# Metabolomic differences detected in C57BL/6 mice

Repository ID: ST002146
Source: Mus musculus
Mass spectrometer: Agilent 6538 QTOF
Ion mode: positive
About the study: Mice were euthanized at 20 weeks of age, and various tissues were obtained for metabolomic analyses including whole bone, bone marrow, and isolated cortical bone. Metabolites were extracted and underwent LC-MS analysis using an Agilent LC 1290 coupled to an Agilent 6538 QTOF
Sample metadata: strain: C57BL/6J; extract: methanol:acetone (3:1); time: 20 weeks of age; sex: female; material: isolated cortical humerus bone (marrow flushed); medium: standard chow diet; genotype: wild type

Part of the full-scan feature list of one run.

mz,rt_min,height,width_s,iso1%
110.056,19.80,1.8e3,7,-
305.239,19.82,1.4e3,18,-
214.915,19.85,3.3e3,95,-
217.097,19.89,4.4e3,15,-
126.965,19.89,3.0e3,26,-
121.968,19.89,1.7e3,7,-
270.912,19.91,1.7e3,49,-
285.271,19.96,2.1e3,23,-
244.915,19.98,2.6e3,87,-
144.990,20.00,1.7e3,37,-
257.242,20.05,5.0e3,516,-
132.899,20.05,3.8e3,105,-
301.134,20.05,2.5e3,139,-
269.129,20.05,1.4e3,25,-
121.964,20.07,1.4e3,14,-
120.968,20.10,7.9e3,26,-
111.943,20.10,2.1e3,10,-
220.932,20.12,1.6e3,11,-
133.008,20.14,1.7e3,48,-
210.906,20.14,1.5e3,10,-
149.042,20.16,2.3e3,54,-
381.291,20.19,1.6e3,25,-
239.234,20.21,1.4e3,42,-
158.976,20.23,2.7e3,12,-
121.968,20.23,1.7e3,11,-
150.933,20.25,3.1e3,7,-
215.124,20.25,2.0e3,15,-
245.133,20.25,1.7e3,18,-
109.099,20.25,1.5e3,63,-
111.940,20.28,3.3e3,14,-
142.970,20.28,2.5e3,10,-
125.984,20.28,2.2e3,38,-
293.202,20.28,1.3e3,12,-
124.963,20.30,7.1e3,154,-
217.103,20.30,4.6e3,34,14
136.057,20.30,4.3e3,266,-
110.067,20.30,1.7e3,87,-
108.957,20.32,5.8e3,185,-
142.974,20.32,2.9e3,45,-
191.938,20.32,2.5e3,125,-
